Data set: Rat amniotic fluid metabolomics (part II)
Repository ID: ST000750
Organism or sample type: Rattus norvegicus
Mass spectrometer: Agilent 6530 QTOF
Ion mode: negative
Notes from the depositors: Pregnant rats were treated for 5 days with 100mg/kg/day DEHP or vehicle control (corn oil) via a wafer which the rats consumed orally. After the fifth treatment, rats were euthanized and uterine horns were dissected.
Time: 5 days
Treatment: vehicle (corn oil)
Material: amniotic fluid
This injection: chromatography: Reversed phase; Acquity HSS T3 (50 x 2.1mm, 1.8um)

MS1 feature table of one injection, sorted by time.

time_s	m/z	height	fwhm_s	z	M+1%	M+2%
71	264.019	9.5e2	7	-	-	-
71	308.098	4.7e3	5	-	-	-
71	451.038	1.9e3	6	1	30	-
71	399.079	1.8e3	6	-	-	-
71	309.103	1.7e3	4	-	-	-
71	399.005	1.5e3	4	-	-	-
72	391.057	1.1e3	5	-	-	-
73	159.029	2.4e3	10	-	-	-
73	115.004	4.9e3	4	-	-	-
73	174.958	3.1e3	7	-	-	-
73	249.998	1.9e3	3	-	-	-
73	198.037	1.5e3	4	-	-	-
74	316.041	2.7e3	15	-	-	-
74	88.041	2.3e3	4	-	-	-
74	293.072	2.2e3	7	-	-	-
74	374.118	2.0e3	2	1	24	-
74	333.097	2.9e3	5	-	-	-
74	174.076	1.4e3	5	-	-	-
74	354.058	1.3e3	6	-	-	-
74	221.006	1.0e3	10	-	-	-
75	292.080	5.1e3	20	-	-	-
75	155.014	3.9e3	7	-	-	-
75	350.108	3.1e3	6	-	-	-
75	404.128	3.9e3	5	-	-	-
75	321.997	1.8e3	15	-	-	-
75	360.066	1.8e3	19	-	-	-
76	310.025	2.5e3	10	-	-	-
76	306.012	2.3e3	18	-	-	-
76	295.984	2.2e3	10	-	-	-
76	359.973	1.2e3	6	-	-	-
76	412.031	1.0e3	5	-	-	-
76	463.121	2.5e3	4	-	-	-
76	242.062	1.8e3	3	-	-	-
76	495.134	1.6e3	7	-	-	-
76	205.085	1.4e3	4	-	-	-
76	297.981	1.4e3	8	-	-	-
76	441.951	1.0e3	8	-	-	-
77	405.106	3.8e3	7	1	31	-
77	111.017	1.6e3	25	-	-	-
77	374.090	1.1e3	4	-	-	-
77	277.060	1.0e3	5	-	-	-
77	195.049	4.2e3	6	-	-	-
77	218.041	4.0e3	5	-	-	-
77	276.067	3.5e3	4	-	-	-
77	306.093	3.2e3	5	-	-	-
77	525.054	2.8e3	6	1	33	-
77	580.161	2.7e3	3	-	-	-
77	445.093	2.5e3	5	1	28	-
77	519.043	2.3e3	5	1	24	-
77	644.136	2.2e3	4	1	25	35
77	399.094	1.6e3	6	-	-	-
77	361.989	1.5e3	7	-	-	-
77	448.152	1.3e3	5	-	-	-
77	451.038	1.1e3	3	-	-	-
77	783.215	1.0e3	3	1	53	-
77	728.107	9.3e2	5	-	-	-
77	789.236	9.1e2	5	1	58	-
78	503.071	4.7e3	5	1	34	-
78	320.074	4.0e3	3	-	-	-
78	360.128	3.4e3	7	-	-	-
78	357.975	3.1e3	10	-	-	-
78	249.056	2.2e3	7	-	-	-
78	435.065	1.9e3	6	-	-	-
78	638.119	1.6e3	5	1	38	53
78	497.056	1.3e3	6	-	-	-
78	226.070	1.2e3	5	-	-	-
78	722.094	1.1e3	6	-	-	-
78	581.157	1.1e3	4	-	-	-
78	437.065	1.0e3	6	-	-	-
78	509.068	9.6e2	6	-	-	-
78	133.013	9.6e2	7	-	-	-
78	436.059	9.6e2	4	-	-	-
78	174.970	2.8e3	3	-	-	-
78	222.991	2.2e3	5	-	-	-
78	185.008	1.7e3	7	-	-	-
78	367.997	1.3e3	6	-	-	-
78	176.973	1.2e3	4	-	-	-
78	99.008	9.2e2	5	-	-	-
79	379.099	2.6e3	6	-	-	-
79	342.054	2.5e3	3	-	-	-
79	236.968	2.3e3	4	-	-	-
79	379.958	2.0e3	10	-	-	-
79	419.967	1.5e3	9	-	-	-
79	229.038	1.2e3	5	-	-	-
79	395.109	9.2e2	3	-	-	-
80	256.111	1.1e3	2	-	-	-
80	341.031	4.5e3	5	-	-	-
80	311.050	1.7e3	2	-	-	-
80	205.032	1.3e3	5	-	-	-
81	154.918	4.9e3	35	-	-	-
81	391.135	4.7e3	3	-	-	-
81	208.973	3.0e3	7	-	-	-
81	405.115	2.4e3	2	-	-	-
81	357.055	1.9e3	5	-	-	-
81	218.994	1.0e3	3	-	-	-
81	434.140	9.4e2	4	-	-	-
81	374.156	4.7e3	4	1	36	-
82	148.063	1.3e3	4	-	-	-
82	320.061	3.6e3	6	-	-	-
82	347.108	2.2e3	7	-	-	-
83	156.915	2.0e3	25	-	-	-
83	245.065	1.4e3	6	-	-	-
83	176.900	1.2e3	12	-	-	-
83	188.043	3.5e3	5	-	-	-
83	240.058	2.2e3	6	-	-	-
83	302.056	2.1e3	3	-	-	-
83	232.997	1.6e3	6	-	-	-
83	290.966	9.7e2	4	-	-	-
83	386.075	9.5e2	6	-	-	-
83	238.892	9.5e2	6	-	-	-
83	202.068	9.2e2	4	-	-	-
84	216.908	3.4e3	35	-	-	-
84	194.927	2.3e3	20	-	-	-
84	318.087	2.3e3	7	-	-	-
84	331.113	1.8e3	3	-	-	-
84	199.031	1.7e3	16	-	-	-
84	228.986	1.1e3	5	-	-	-
84	205.082	9.4e2	3	-	-	-
84	162.997	2.5e3	6	-	-	-
84	238.045	2.0e3	2	-	-	-
84	239.019	1.6e3	5	-	-	-
84	92.928	1.4e3	12	-	-	-
84	148.049	1.0e3	3	-	-	-
84	142.050	1.0e3	9	-	-	-
85	144.030	2.7e3	5	-	-	-
85	418.139	1.9e3	5	-	-	-
85	290.080	1.3e3	9	-	-	-
85	214.073	1.2e3	5	-	-	-
85	324.100	1.5e3	8	-	-	-
86	304.088	2.6e3	2	-	-	-
86	238.051	2.2e3	11	-	-	-
86	164.835	1.9e3	15	-	-	-
86	401.122	1.5e3	4	-	-	-
86	143.035	1.3e3	6	-	-	-
86	202.072	1.3e3	2	-	-	-
86	325.065	1.3e3	3	-	-	-
86	324.020	1.0e3	8	-	-	-
87	257.078	4.6e3	4	-	-	-
87	400.111	3.5e3	7	-	-	-
87	293.055	2.9e3	4	1	34	49
87	270.074	2.0e3	3	-	-	-
87	360.105	1.9e3	4	-	-	-
87	285.069	1.3e3	2	-	-	-
87	412.061	9.6e2	13	-	-	-
87	173.009	4.1e3	5	-	-	-
87	306.077	1.4e3	4	-	-	-
87	130.957	1.2e3	16	-	-	-
88	436.240	2.8e3	10	-	-	-
88	402.108	2.7e3	6	-	-	-
88	276.016	1.7e3	14	-	-	-
88	452.211	1.4e3	10	1	27	-
88	317.024	1.3e3	9	-	-	-
88	445.187	4.7e3	10	-	-	-
88	257.957	4.5e3	11	-	-	-
88	145.056	4.4e3	10	-	-	-
88	361.106	4.4e3	10	-	-	-
88	225.060	4.3e3	13	-	-	-
88	253.092	2.9e3	7	-	-	-
88	383.108	2.5e3	6	-	-	-
88	242.099	2.1e3	14	-	-	-
88	318.019	1.9e3	12	-	-	-
88	375.168	1.8e3	10	-	-	-
88	176.091	1.6e3	11	-	-	-
88	254.949	1.5e3	11	-	-	-
88	292.928	1.5e3	6	-	-	-
88	338.180	1.3e3	6	-	-	-
88	286.105	1.1e3	5	-	-	-
89	265.988	4.4e3	12	-	-	-
89	350.070	3.7e3	10	-	-	-
89	377.150	3.3e3	11	1	23	-
89	549.334	2.4e3	9	-	-	-
89	352.073	2.0e3	10	-	-	-
89	254.953	1.9e3	5	-	-	-
89	430.223	1.9e3	10	-	-	-
89	312.008	1.7e3	11	-	-	-
89	256.957	1.6e3	11	-	-	-
89	328.033	1.4e3	15	-	-	-
89	166.061	1.4e3	9	-	-	-
89	200.065	1.1e3	6	-	-	-
89	403.105	1.8e3	13	-	-	-
89	245.061	1.7e3	9	-	-	-
89	404.113	1.6e3	14	-	-	-
89	228.069	1.4e3	8	-	-	-
89	73.030	1.3e3	5	-	-	-
89	244.071	1.1e3	4	-	-	-
89	498.215	9.9e2	5	-	-	-
90	292.073	1.7e3	10	-	-	-
90	88.040	1.6e3	5	-	-	-
90	207.048	1.3e3	10	-	-	-
90	214.070	1.3e3	5	-	-	-
90	308.080	1.0e3	10	-	-	-
90	304.090	2.4e3	5	-	-	-
90	318.084	2.4e3	9	-	-	-
90	201.058	2.2e3	8	-	-	-
90	229.071	2.1e3	3	-	-	-
90	487.196	1.4e3	5	-	-	-
90	406.104	1.3e3	7	-	-	-
90	118.051	1.3e3	15	-	-	-
90	189.046	1.1e3	7	-	-	-
91	324.103	1.8e3	8	-	-	-
91	143.036	1.0e3	8	-	-	-
91	362.017	9.9e2	5	-	-	-
91	174.076	2.4e3	6	-	-	-
91	162.041	1.8e3	7	-	-	-
91	334.049	1.5e3	10	-	-	-
91	306.082	1.1e3	5	-	-	-
91	333.051	1.0e3	5	-	-	-
91	163.057	9.2e2	5	-	-	-
92	165.035	2.3e3	9	-	-	-
92	574.286	1.7e3	10	-	-	-
92	268.073	1.3e3	13	-	-	-
92	403.166	1.1e3	6	-	-	-
92	353.075	2.4e3	11	1	32	-
92	120.014	1.7e3	11	-	-	-
92	267.987	1.5e3	11	-	-	-
92	290.933	1.1e3	4	-	-	-
92	319.030	1.0e3	7	-	-	-
92	283.257	9.7e2	6	-	-	-
93	402.112	2.3e3	10	-	-	-
93	256.028	1.9e3	5	-	-	-
93	261.180	1.6e3	9	-	-	-
93	362.107	1.1e3	12	-	-	-
93	489.195	1.1e3	7	-	-	-
93	239.014	1.1e3	7	-	-	-
93	335.095	9.4e2	6	-	-	-
93	351.148	4.5e3	10	-	-	-
93	159.029	2.4e3	5	-	-	-
93	205.084	2.4e3	5	-	-	-
93	483.162	2.2e3	10	1	31	-
93	446.193	2.2e3	10	-	-	-
93	360.100	2.1e3	12	-	-	-
93	578.288	1.7e3	10	1	27	-
93	284.167	1.3e3	4	-	-	-
93	419.139	1.3e3	5	-	-	-
93	498.209	1.3e3	10	-	-	-
93	406.106	1.2e3	5	-	-	-
94	240.063	2.6e3	6	-	-	-
94	413.120	2.3e3	12	-	-	-
94	220.992	1.5e3	10	-	-	-
94	419.075	1.0e3	5	-	-	-
95	256.115	4.2e3	15	-	-	-
95	149.043	3.1e3	15	-	-	-
95	359.159	2.7e3	11	-	-	-
95	214.076	1.7e3	5	-	-	-
95	252.020	1.2e3	5	-	-	-
95	229.069	3.2e3	3	-	-	-
95	313.097	1.5e3	15	-	-	-
95	163.000	1.4e3	6	-	-	-
95	239.017	1.2e3	5	-	-	-
95	386.075	9.1e2	4	-	-	-
96	283.100	1.3e3	4	-	-	-
96	232.998	1.8e3	4	-	-	-
96	269.086	1.7e3	5	-	-	-
98	160.061	1.6e3	3	-	-	-
99	165.038	1.8e3	7	-	-	-
99	248.897	9.5e2	4	-	-	-
100	128.054	2.7e3	7	-	-	-
100	187.025	1.4e3	4	-	-	-
100	148.980	1.2e3	13	-	-	-
100	142.051	2.8e3	3	-	-	-
100	219.080	1.6e3	6	-	-	-
101	331.114	2.6e3	14	-	-	-
101	203.056	1.8e3	5	-	-	-
101	205.840	1.1e3	8	-	-	-
101	208.972	2.7e3	15	-	-	-
101	232.922	1.1e3	3	-	-	-
102	242.944	1.9e3	9	-	-	-
102	248.962	1.3e3	8	-	-	-
103	218.984	1.5e3	9	-	-	-
103	357.124	1.2e3	6	-	-	-
103	209.066	1.4e3	25	-	-	-
105	412.146	4.9e3	4	-	-	-
105	305.063	1.6e3	7	-	-	-
105	213.041	1.4e3	6	-	-	-
105	127.040	1.4e3	4	-	-	-
106	303.064	4.7e3	7	-	-	-
106	87.009	2.1e3	5	-	-	-
106	219.077	1.7e3	7	-	-	-
106	413.145	1.2e3	4	1	29	-
106	199.026	1.2e3	5	-	-	-
107	286.073	1.3e3	7	-	-	-
108	144.066	4.2e3	7	-	-	-
108	347.976	1.5e3	7	-	-	-
108	317.098	9.9e2	4	-	-	-
109	335.062	1.7e3	6	-	-	-
109	365.040	1.0e3	7	-	-	-
109	256.033	2.7e3	7	-	-	-
109	305.051	1.9e3	4	-	-	-
109	218.993	1.5e3	6	-	-	-
109	197.021	1.1e3	6	-	-	-
110	287.913	3.5e3	8	1	26	22
110	296.018	2.8e3	7	-	-	-
110	340.105	2.6e3	7	1	18	-
110	285.985	2.0e3	7	-	-	-
110	337.950	1.3e3	7	-	-	-
110	410.991	4.1e3	5	1	27	54
110	321.095	3.1e3	5	-	-	-
110	272.057	3.1e3	7	1	16	-
110	198.018	1.7e3	6	-	-	-
110	249.940	1.6e3	6	-	-	-
110	292.140	1.0e3	15	-	-	-
111	285.916	4.7e3	7	-	-	-
111	196.020	4.6e3	6	-	-	-
111	220.000	3.7e3	6	-	-	-
111	290.002	3.2e3	7	-	-	-
111	182.046	1.4e3	6	-	-	-
111	281.984	1.2e3	7	-	-	-
111	341.967	1.1e3	7	-	-	-
111	287.980	9.7e2	7	-	-	-
111	275.959	9.5e2	6	-	-	-
111	357.989	1.3e3	5	-	-	-
113	237.091	1.4e3	7	-	-	-
113	218.988	1.3e3	4	-	-	-
114	148.980	1.2e3	18	-	-	-
114	209.063	1.0e3	9	-	-	-
115	186.929	1.9e3	20	-	-	-
115	269.087	1.8e3	21	-	-	-
115	201.036	1.5e3	3	-	-	-
115	226.918	2.1e3	36	-	-	-
115	207.051	1.3e3	25	-	-	-
115	232.926	1.2e3	5	-	-	-
116	146.982	3.2e3	16	-	-	-
116	216.087	2.4e3	7	-	-	-
117	102.957	1.7e3	31	-	-	-
117	178.976	1.3e3	12	-	-	-
117	373.097	1.1e3	6	-	-	-
117	205.839	1.0e3	24	-	-	-
118	210.078	1.2e3	6	-	-	-
118	310.934	9.6e2	9	-	-	-
119	210.076	1.4e3	7	-	-	-
119	299.068	2.0e3	6	-	-	-
119	232.920	1.2e3	9	-	-	-
120	375.053	1.1e3	7	-	-	-
121	217.030	2.4e3	31	-	-	-
121	248.899	1.2e3	33	-	-	-
121	232.924	1.1e3	5	-	-	-
122	248.965	1.5e3	11	-	-	-
122	166.930	1.0e3	19	-	-	-
122	142.050	9.5e2	5	-	-	-
123	197.022	1.5e3	29	-	-	-
123	218.982	1.4e3	11	-	-	-
123	199.028	1.1e3	10	-	-	-
124	257.072	2.2e3	4	-	-	-
124	180.972	2.0e3	32	-	-	-
124	203.008	1.5e3	4	-	-	-
124	117.056	1.4e3	11	-	-	-
124	213.038	1.2e3	4	-	-	-
124	127.041	9.5e2	4	-	-	-
125	283.080	1.5e3	4	-	-	-
125	87.009	1.5e3	4	-	-	-
125	116.068	2.3e3	4	-	-	-
125	331.065	1.1e3	5	-	-	-
126	209.067	1.3e3	14	-	-	-
126	177.022	3.9e3	8	-	-	-
126	305.055	2.2e3	6	1	21	44
126	385.125	1.4e3	4	-	-	-
127	141.016	2.5e3	3	-	-	-
127	343.068	1.4e3	3	-	-	-
127	337.044	1.1e3	4	-	-	-
127	141.015	2.3e3	5	-	-	-
127	267.094	2.1e3	4	-	-	-
128	287.090	1.1e3	7	-	-	-
128	218.979	1.1e3	3	-	-	-
128	267.032	1.0e3	7	-	-	-
129	227.053	3.2e3	15	-	-	-
129	204.087	1.8e3	10	-	-	-
129	295.100	3.5e3	11	-	-	-
129	234.985	2.1e3	15	-	-	-
129	265.035	1.8e3	9	-	-	-
130	253.069	3.9e3	11	1	18	-
130	327.024	1.5e3	9	-	-	-
130	345.105	1.5e3	7	-	-	-
131	347.109	3.2e3	6	1	16	-
131	216.087	2.2e3	7	-	-	-
131	303.081	2.2e3	9	1	21	-
131	257.077	2.2e3	7	-	-	-
131	71.051	1.3e3	11	-	-	-
131	133.050	1.1e3	14	-	-	-
132	172.998	4.1e3	16	1	13	-
132	312.985	1.2e3	12	-	-	-
132	218.982	1.0e3	6	-	-	-
134	185.043	1.5e3	6	-	-	-
134	251.014	1.6e3	11	-	-	-
135	244.999	2.3e3	16	-	-	-
135	401.113	1.1e3	8	-	-	-
135	463.102	9.8e2	12	-	-	-
135	129.019	3.6e3	8	-	-	-
135	401.109	1.5e3	6	-	-	-
136	433.124	1.4e3	6	1	39	-
136	310.935	9.6e2	5	-	-	-
137	312.989	9.3e2	4	-	-	-
138	178.977	1.0e3	18	-	-	-
138	208.969	9.8e2	5	-	-	-
138	226.920	1.4e3	6	-	-	-
139	190.927	1.4e3	32	-	-	-
139	295.097	1.1e3	4	-	-	-
139	248.963	1.3e3	8	-	-	-
140	242.943	3.0e3	32	-	-	-
140	209.066	9.7e2	6	-	-	-
140	218.984	1.1e3	5	-	-	-
